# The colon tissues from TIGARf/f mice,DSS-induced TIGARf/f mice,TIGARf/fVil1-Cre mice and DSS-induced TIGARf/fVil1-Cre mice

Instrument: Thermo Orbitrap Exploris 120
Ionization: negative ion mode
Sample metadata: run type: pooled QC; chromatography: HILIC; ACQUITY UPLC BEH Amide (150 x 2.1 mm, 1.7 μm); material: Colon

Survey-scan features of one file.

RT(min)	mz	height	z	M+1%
2.03	79.9573	1.7e6	-	-
2.11	129.0194	3.9e6	1	6
2.12	147.0299	1.8e7	1	6
2.12	99.0088	1.3e6	1	4
2.13	116.9286	2.1e6	-	-
2.13	158.0611	1.7e6	-	-
2.14	111.0200	3.7e6	-	-
2.14	296.0823	1.5e6	1	14
2.14	85.0043	1.9e6	-	-
2.15	79.9573	3.0e6	-	-
2.16	112.0233	1.5e6	-	-
2.18	79.9573	3.4e6	-	-
2.18	204.9536	2.0e6	-	-
2.19	119.9761	8.3e7	1	0
2.19	120.9795	1.9e6	-	-
2.19	244.8971	2.7e6	1	18
2.19	202.0788	1.5e6	-	-
2.19	247.8922	1.3e6	-	-
2.20	111.0200	5.2e7	1	5
2.20	243.8993	2.4e7	1	0
2.20	245.0292	2.5e6	1	10
2.20	198.9041	1.9e6	-	-
2.21	269.0092	2.1e6	1	9
2.21	193.0230	1.4e6	1	8
2.26	287.9943	1.4e6	-	-
2.27	296.0823	1.6e6	1	10
2.27	116.9286	2.0e6	-	-
2.27	134.0473	1.5e6	1	6
2.29	85.0043	1.4e6	-	-
2.34	242.1762	2.3e6	1	14
2.36	72.9931	4.0e6	-	-
2.37	241.0830	2.5e6	1	12
2.37	351.2172	1.6e6	1	23
2.38	218.9583	2.4e6	-	-
2.41	85.0043	1.3e6	-	-
2.45	864.5756	1.6e6	-	-
2.46	116.9286	1.8e6	-	-
2.48	85.0043	1.3e6	-	-
2.51	195.0163	1.6e6	-	-
2.51	116.9286	1.8e6	-	-
2.52	183.0663	3.4e7	1	10
2.52	194.0129	2.9e7	-	-
2.52	139.0765	2.1e6	1	9
2.56	840.5756	3.8e6	1	49
2.59	116.9286	1.7e6	-	-
2.59	85.0043	1.5e6	-	-
2.60	842.5890	1.6e6	-	-
2.60	116.9286	1.6e6	-	-
2.66	116.9286	1.5e6	-	-
2.66	235.9735	5.3e6	1	5
2.66	242.9665	1.9e6	-	-
2.67	240.9696	3.3e6	-	-
2.68	80.9168	3.4e6	-	-
2.68	216.7806	1.3e6	1	9
2.68	78.9189	3.1e6	-	-
2.68	116.9286	1.6e6	-	-
2.68	214.7832	1.6e6	-	-
2.69	816.5754	1.9e6	-	-
2.70	210.0078	2.2e6	1	6
2.71	227.0674	1.9e6	1	11
2.72	135.0452	1.4e6	-	-
2.78	141.0170	5.4e6	-	-
2.78	116.9286	1.5e6	-	-
2.79	85.0043	1.7e6	-	-
2.79	217.9605	1.4e6	1	6
2.80	223.9543	2.9e6	1	6
2.80	113.0244	1.8e6	-	-
2.80	89.0244	1.4e6	-	-
2.83	89.0244	1.5e6	-	-
2.84	89.0244	1.5e6	-	-
2.85	85.0295	2.0e6	-	-
2.85	87.0087	1.6e6	-	-
2.86	213.0517	1.4e6	1	11
2.88	113.0244	2.0e6	1	7
2.88	401.0873	1.9e6	1	23
2.89	217.0030	1.8e7	-	-
2.89	236.9711	2.3e6	-	-
2.89	89.0244	1.5e6	-	-
2.89	141.0170	5.8e6	-	-
2.90	119.9761	2.0e6	-	-
2.95	391.2849	3.6e6	-	-
2.95	113.0245	1.4e6	-	-
2.97	218.0064	1.3e6	-	-
2.98	119.9761	1.8e6	-	-
2.98	864.5757	1.9e6	1	54
3.00	201.0255	3.1e6	1	13
3.00	286.2388	1.9e6	1	16
3.00	511.3500	7.7e6	1	28
3.00	234.9758	5.9e6	-	-
3.00	187.0374	5.0e6	1	9
3.00	514.3244	2.8e7	1	26
3.00	487.3054	6.7e6	1	28
3.01	840.5756	4.0e6	1	52
3.02	85.0043	1.3e6	-	-
3.02	401.0874	1.3e6	1	25
3.05	842.5902	1.7e6	1	46
3.09	129.0558	1.8e6	-	-
3.10	816.5757	2.2e6	1	49
3.24	146.9660	3.3e6	-	-
3.24	216.8804	1.5e6	-	-
